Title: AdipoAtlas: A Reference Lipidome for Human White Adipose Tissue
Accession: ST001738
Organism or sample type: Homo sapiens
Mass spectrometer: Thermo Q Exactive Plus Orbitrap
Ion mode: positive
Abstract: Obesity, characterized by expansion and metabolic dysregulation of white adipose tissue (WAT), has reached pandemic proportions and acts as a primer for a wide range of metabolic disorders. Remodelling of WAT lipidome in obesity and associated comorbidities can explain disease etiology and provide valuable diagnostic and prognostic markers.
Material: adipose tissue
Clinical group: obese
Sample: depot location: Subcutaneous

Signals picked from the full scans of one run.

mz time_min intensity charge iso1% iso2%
181.028 3.72 7.0e6 - - -
738.543 3.72 3.5e6 1 44 10
778.575 3.72 3.4e6 1 54 -
332.331 3.74 3.3e7 1 25 3
175.985 3.77 4.5e6 - - -
724.527 3.78 5.3e7 1 46 10
157.975 3.78 1.7e7 - - -
722.512 3.78 3.4e6 1 45 -
158.027 3.80 3.0e6 - - -
304.300 3.83 9.7e7 1 22 2
768.554 3.83 1.6e7 1 49 11
181.028 3.83 5.4e6 - - -
766.538 3.83 4.8e6 1 49 -
158.027 3.86 2.8e6 - - -
728.559 3.88 7.1e6 1 48 -
159.970 3.88 6.6e6 - - -
740.522 3.88 6.1e6 1 47 6
726.545 3.88 4.9e6 1 62 -
157.975 3.91 1.8e7 - - -
357.236 3.91 4.1e6 2 35 -
175.985 3.92 4.7e6 - - -
216.086 3.92 2.9e6 - - -
158.013 3.95 8.7e6 - - -
702.543 3.97 1.1e7 1 43 9
181.028 3.97 7.2e6 - - -
700.528 3.97 6.6e6 1 42 -
730.575 3.97 3.4e6 - - -
165.051 3.97 3.4e6 - - -
742.539 3.97 3.3e6 1 45 -
744.554 3.98 1.1e7 1 44 -
199.039 3.98 5.1e6 - - -
746.570 4.02 5.5e6 1 49 12
175.985 4.03 5.0e6 - - -
158.027 4.03 3.4e6 - - -
298.347 4.05 2.2e7 1 20 2
716.522 4.06 3.9e6 1 43 -
165.051 4.06 3.4e6 - - -
181.028 4.08 9.4e6 - - -
200.997 4.08 1.4e7 - - -
718.538 4.08 8.1e6 1 47 10
199.039 4.08 6.4e6 - - -
304.300 4.12 1.1e7 1 24 2
198.185 4.12 5.6e6 - - -
158.013 4.13 1.3e7 - - -
175.985 4.14 5.3e6 - - -
284.331 4.14 4.0e6 1 20 2
181.029 4.16 1.3e7 - - -
198.185 4.16 5.8e6 - - -
183.062 4.16 3.6e6 - - -
199.039 4.22 7.6e6 - - -
157.975 4.26 2.0e7 - - -
181.029 4.28 1.2e7 - - -
158.013 4.34 1.4e7 - - -
421.259 4.34 5.2e6 1 11 -
379.249 4.34 4.5e6 2 36 -
157.975 4.35 2.1e7 - - -
175.985 4.35 5.3e6 - - -
200.997 4.39 1.6e7 - - -
181.029 4.39 1.4e7 - - -
165.051 4.39 4.8e6 - - -
199.999 4.39 4.5e6 - - -
183.062 4.39 3.9e6 - - -
175.985 4.43 5.3e6 - - -
157.975 4.44 2.1e7 - - -
158.013 4.44 1.5e7 - - -
214.090 4.45 6.4e7 - - -
430.389 4.50 5.7e6 1 27 4
157.975 4.52 2.1e7 - - -
175.985 4.52 5.8e6 - - -
158.973 4.52 3.2e6 1 4 -
176.023 4.52 3.0e6 - - -
199.001 4.54 4.1e7 1 7 1
199.039 4.54 9.2e6 1 7 -
165.051 4.54 5.2e6 - - -
183.062 4.54 4.3e6 1 13 -
211.013 4.54 3.4e6 - - -
175.985 4.57 5.2e6 - - -
402.358 4.59 7.3e6 1 25 2
158.013 4.63 1.6e7 - - -
159.970 4.63 8.5e6 - - -
198.185 4.65 5.8e6 - - -
157.975 4.73 2.2e7 1 5 -
158.013 4.73 1.7e7 1 5 -
175.985 4.73 5.6e6 1 5 42
158.027 4.73 3.6e6 1 8 -
176.023 4.73 3.3e6 - - -
231.116 4.73 3.0e6 - - -
216.086 4.74 3.0e6 - - -
443.273 4.80 4.2e6 2 44 -
401.262 4.80 3.7e6 2 34 -
158.013 4.85 1.5e7 - - -
155.154 4.85 2.9e6 - - -
157.975 4.89 1.7e7 - - -
183.062 4.89 4.0e6 - - -
155.154 4.90 7.3e6 1 10 -
198.185 4.94 6.1e6 - - -
170.190 4.97 4.9e6 1 13 -
157.975 4.97 2.0e7 - - -
158.013 4.97 1.6e7 - - -
158.027 4.98 3.4e6 - - -
176.023 4.99 3.0e6 - - -
183.062 5.06 3.2e6 - - -
158.013 5.10 1.5e7 - - -
176.023 5.10 2.9e6 - - -
158.013 5.12 1.4e7 - - -
183.062 5.13 3.7e6 - - -
158.013 5.18 1.5e7 - - -
176.023 5.19 2.8e6 - - -
165.051 5.27 4.8e6 - - -
181.029 5.28 1.3e7 - - -
175.985 5.35 4.6e6 - - -
165.051 5.36 4.5e6 - - -
183.062 5.36 3.6e6 - - -
176.023 5.44 2.8e6 - - -
158.013 5.48 1.3e7 - - -
165.051 5.48 4.3e6 - - -
183.062 5.48 3.3e6 - - -
214.090 5.54 6.5e7 - - -
157.975 5.54 1.7e7 - - -
176.023 5.54 2.8e6 - - -
158.013 5.56 1.3e7 - - -
198.185 5.56 5.9e6 - - -
181.029 5.58 1.2e7 - - -
200.997 5.58 1.2e7 - - -
165.051 5.58 4.3e6 - - -
183.062 5.58 3.3e6 - - -
199.039 5.61 7.8e6 - - -
214.090 5.65 6.8e7 1 11 5
158.013 5.65 1.4e7 - - -
158.027 5.65 3.9e6 - - -
176.023 5.65 2.8e6 - - -
371.327 5.67 3.3e6 1 23 3
158.013 5.68 1.2e7 - - -
199.039 5.70 6.9e6 - - -
198.185 5.70 6.0e6 - - -
502.293 5.73 3.1e6 1 28 4
265.204 5.80 1.6e7 2 33 -
487.353 5.80 4.5e6 1 28 4
529.400 5.80 3.6e6 1 36 7
183.062 5.80 2.9e6 - - -
343.296 5.81 7.8e6 1 21 2
187.058 5.84 3.3e6 1 8 -
199.039 5.86 6.2e6 - - -
198.185 5.86 6.0e6 - - -
183.062 5.86 2.8e6 - - -
244.199 5.87 8.3e6 2 31 -
198.185 5.93 5.8e6 - - -
199.039 5.93 5.5e6 - - -
180.978 5.98 8.3e6 1 4 -
222.005 5.98 3.2e6 1 8 -
262.982 5.99 1.1e7 1 6 -
280.954 5.99 3.0e6 - - -
344.985 6.00 1.0e7 1 8 -
284.972 6.00 3.3e6 - - -
362.957 6.00 2.8e6 - - -
426.988 6.00 5.0e6 - - -
508.991 6.00 4.1e6 - - -
584.984 6.01 1.0e7 1 13 -
543.982 6.01 6.9e6 1 14 -
707.988 6.01 5.1e6 - - -
318.075 6.01 4.9e6 - - -
585.485 6.01 3.2e6 2 41 -
636.976 6.02 3.1e6 - - -
590.994 6.02 2.9e6 - - -
186.995 6.03 6.1e8 - - -
254.983 6.03 8.3e6 - - -
189.000 6.03 5.7e6 - - -
418.989 6.03 5.0e6 - - -
789.991 6.03 4.2e6 1 33 -
830.992 6.03 3.3e6 2 60 -
871.994 6.03 3.1e6 2 61 -
350.990 6.03 3.0e6 - - -
269.006 6.04 9.9e6 - - -
802.520 6.04 7.8e6 1 14 -
884.523 6.04 6.9e6 - - -
625.985 6.04 6.2e6 1 24 -
748.990 6.04 5.7e6 2 47 -
912.996 6.04 3.1e6 2 65 -
336.986 6.04 3.1e6 - - -
544.484 6.04 2.9e6 2 34 -
598.014 6.05 3.7e7 - - -
720.015 6.05 1.7e7 2 44 -
638.012 6.05 9.3e6 1 18 -
268.992 6.05 7.2e6 - - -
351.013 6.05 3.4e6 - - -
236.072 6.06 1.8e7 - - -
925.524 6.06 7.5e6 2 172 -
433.005 6.06 5.5e8 1 11 2
515.008 6.06 4.2e8 1 13 3
187.999 6.06 2.5e7 - - -
802.018 6.06 2.0e7 1 16 -
1171.033 6.06 9.0e6 - - -
1048.027 6.06 7.6e6 1 43 -
843.521 6.06 7.2e6 - - -
761.518 6.06 7.2e6 - - -
966.526 6.06 5.5e6 2 66 -
1130.031 6.06 4.0e6 1 52 -
268.998 6.07 1.5e9 1 6 1
351.002 6.07 5.3e8 1 9 2
597.011 6.07 2.5e8 - - -
